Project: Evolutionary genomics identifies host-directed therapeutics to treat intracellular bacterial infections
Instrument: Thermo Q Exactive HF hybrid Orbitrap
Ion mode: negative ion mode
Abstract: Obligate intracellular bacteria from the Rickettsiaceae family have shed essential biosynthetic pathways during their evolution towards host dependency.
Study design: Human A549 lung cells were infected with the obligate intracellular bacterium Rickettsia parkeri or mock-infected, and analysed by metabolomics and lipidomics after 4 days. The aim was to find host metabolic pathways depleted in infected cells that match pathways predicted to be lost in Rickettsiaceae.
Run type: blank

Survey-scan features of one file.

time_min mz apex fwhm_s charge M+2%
1.52 331.0835 8.6e4 5 - -
1.52 314.0935 5.0e4 10 - -
1.54 268.0878 1.1e5 7 - -
1.54 385.8734 5.5e4 8 - -
1.54 173.9261 2.0e5 6 - -
1.54 311.1687 1.9e5 21 - -
1.54 335.8911 1.2e5 11 - -
1.54 285.9086 1.0e5 16 - -
1.54 297.1530 1.0e5 13 - -
1.54 232.9314 9.1e4 23 - -
1.54 117.9286 8.0e4 6 - -
1.54 299.9191 6.8e4 13 - -
1.54 265.1480 6.0e4 12 - -
1.54 325.8623 4.9e4 10 - -
1.54 112.9901 4.8e4 9 - -
1.54 233.0043 4.7e4 29 - -
1.55 315.8334 5.1e4 9 - -
1.55 257.8193 8.9e4 7 - -
1.55 255.8223 7.4e4 9 - -
1.55 129.9363 5.2e4 6 - -
1.55 317.8303 4.8e4 8 - -
1.56 152.9862 7.5e4 6 - -
1.56 99.9258 1.2e5 7 - -
1.56 101.9338 7.9e4 6 - -
1.56 116.9208 7.8e4 7 - -
1.57 143.0349 1.3e5 6 - -
1.57 229.9372 4.8e4 19 - -
1.58 101.0244 1.9e5 24 - -
1.58 112.9643 1.0e5 7 - -
1.58 99.0451 6.3e4 6 - -
1.59 173.0819 3.2e5 8 1 -
1.59 97.0659 2.2e5 9 - -
1.59 137.0244 1.7e5 4 - -
1.59 113.0081 1.1e5 11 - -
1.59 140.9861 1.7e5 9 - -
1.60 306.0944 6.2e4 6 - -
1.60 339.2000 6.0e4 16 - -
1.62 149.0029 5.2e4 38 - -
1.63 325.1844 1.5e5 23 - -
1.63 223.0199 7.0e4 11 - -
1.63 188.9980 6.7e4 17 - -
1.63 83.0251 1.4e5 19 - -
1.63 245.1031 7.1e4 7 - -
1.63 201.0769 6.2e4 8 - -
1.64 160.0696 7.9e4 8 - -
1.64 255.0263 4.8e4 15 - -
1.65 84.9512 3.8e5 4 - -
1.66 269.0941 1.2e5 8 - -
1.66 258.9912 1.0e5 5 - -
1.66 264.9446 5.9e4 7 - -
1.66 187.0611 1.2e5 8 - -
1.66 181.9917 6.7e4 4 - -
1.68 171.0663 1.0e5 9 - -
1.68 215.0925 7.5e4 10 - -
1.69 163.9287 1.7e5 40 - -
1.69 175.9812 7.0e4 7 - -
1.70 353.8490 8.4e4 6 - -
1.70 366.8572 6.1e4 6 - -
1.70 103.9199 5.6e5 2 - -
1.70 370.8392 1.1e5 4 - -
1.70 113.0073 1.0e5 8 - -
1.70 296.9980 8.1e4 6 - -
1.70 111.0200 7.8e4 25 - -
1.70 104.9280 7.4e4 7 - -
1.70 186.8977 6.8e4 6 - -
1.70 189.1133 4.9e4 7 - -
1.70 224.9991 4.8e4 11 - -
1.71 292.8963 4.3e5 6 - -
1.71 168.8869 3.4e5 26 - -
1.71 324.8461 6.4e4 5 - -
1.71 282.8413 6.4e4 5 - -
1.71 202.9290 4.7e4 15 - -
1.72 122.8940 1.6e5 6 - -
1.72 341.8363 1.1e5 4 - -
1.72 308.9302 5.0e4 4 - -
1.72 167.9317 1.6e5 4 - -
1.72 383.8475 4.8e4 4 - -
1.72 213.8832 4.7e4 6 - -
1.73 212.8847 2.4e5 6 - -
1.73 93.0458 1.5e5 19 - -
1.73 170.8840 1.1e5 6 - -
1.73 369.8713 6.3e4 4 - -
1.74 85.0295 1.1e5 9 - -
1.74 183.0331 7.0e4 5 - -
1.75 138.0389 8.6e4 18 - -
1.75 226.8693 7.3e4 28 - -
1.75 222.9998 6.0e4 13 - -
1.75 312.1721 4.7e4 4 - -
1.76 115.0036 5.6e5 9 - -
1.76 103.0401 2.3e5 11 - -
1.76 166.0226 1.3e5 15 - -
1.76 71.0138 7.0e4 5 - -
1.76 200.0311 5.3e4 6 - -
1.76 206.9216 5.2e4 7 - -
1.76 223.9117 4.6e4 19 - -
1.78 226.9090 8.3e4 22 - -
1.79 90.9994 8.1e4 7 - -
1.79 91.0198 2.3e5 9 - -
1.79 205.9234 6.1e4 29 - -
1.79 216.8833 4.8e4 7 - -
